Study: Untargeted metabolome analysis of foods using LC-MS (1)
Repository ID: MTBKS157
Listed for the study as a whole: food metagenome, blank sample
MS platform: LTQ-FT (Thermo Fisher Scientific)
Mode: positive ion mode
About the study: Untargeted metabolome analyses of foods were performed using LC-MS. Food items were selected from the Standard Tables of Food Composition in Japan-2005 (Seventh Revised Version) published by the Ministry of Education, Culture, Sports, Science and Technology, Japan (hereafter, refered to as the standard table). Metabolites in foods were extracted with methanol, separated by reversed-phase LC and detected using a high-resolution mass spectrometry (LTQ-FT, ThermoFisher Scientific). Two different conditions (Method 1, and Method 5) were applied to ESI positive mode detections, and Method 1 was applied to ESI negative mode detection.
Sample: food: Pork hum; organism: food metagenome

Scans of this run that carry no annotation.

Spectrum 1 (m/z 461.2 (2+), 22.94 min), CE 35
VERY STRONG (over 50%): 412.4 | MEDIUM (5 to 20%): 403.4

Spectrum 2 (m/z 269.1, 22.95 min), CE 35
VERY STRONG (over 50%): 182.0 223.1 251.1 | MEDIUM (5 to 20%): 137.0

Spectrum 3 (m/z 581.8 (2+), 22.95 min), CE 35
VERY STRONG (over 50%): 563.9 573.2 942.6 952.5 | STRONG (20 to 50%): 513.4 522.3 814.4 943.7 953.5 | MEDIUM (5 to 20%): 203.1 492.0 514.1 529.4 531.6 551.2 560.5 564.5 617.0 687.5 895.4 915.7 934.6

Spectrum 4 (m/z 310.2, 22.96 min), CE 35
VERY STRONG (over 50%): 194.9 213.1 | MEDIUM (5 to 20%): 97.9 126.0 301.4

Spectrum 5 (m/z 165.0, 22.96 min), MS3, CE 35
VERY STRONG (over 50%): 146.9 | MEDIUM (5 to 20%): 82.9 128.7

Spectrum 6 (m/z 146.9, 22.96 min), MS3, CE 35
VERY STRONG (over 50%): 68.7 | STRONG (20 to 50%): 129.0

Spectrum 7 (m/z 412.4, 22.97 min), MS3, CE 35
VERY STRONG (over 50%): 403.4 | MEDIUM (5 to 20%): 156.1 269.2 270.2 333.4 334.1 343.8 344.4 348.0 356.0 389.5 391.1 394.9 398.0 | WEAK (up to 5%): 383.1 404.4

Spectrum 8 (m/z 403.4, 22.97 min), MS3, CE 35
VERY STRONG (over 50%): 347.1 389.5 394.3 | STRONG (20 to 50%): 324.6 356.6 381.0 | MEDIUM (5 to 20%): 250.3 271.2 | WEAK (up to 5%): 380.3

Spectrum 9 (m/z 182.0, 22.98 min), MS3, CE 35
VERY STRONG (over 50%): 164.9 | STRONG (20 to 50%): 136.0

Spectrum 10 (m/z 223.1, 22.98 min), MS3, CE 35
VERY STRONG (over 50%): 136.0 178.1 | MEDIUM (5 to 20%): 86.9 160.0 205.3

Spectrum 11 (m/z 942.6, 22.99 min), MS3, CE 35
VERY STRONG (over 50%): 424.4 668.4 733.0 796.4 797.6 814.3 924.6 | STRONG (20 to 50%): 336.9 448.3 553.2 569.4 591.0 631.3 667.7 778.4 827.8 838.4 906.7 925.6 | MEDIUM (5 to 20%): 529.1 759.4 933.7

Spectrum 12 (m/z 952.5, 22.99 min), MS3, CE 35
VERY STRONG (over 50%): 833.6 | STRONG (20 to 50%): 460.3 | MEDIUM (5 to 20%): 564.9 | WEAK (up to 5%): 349.0
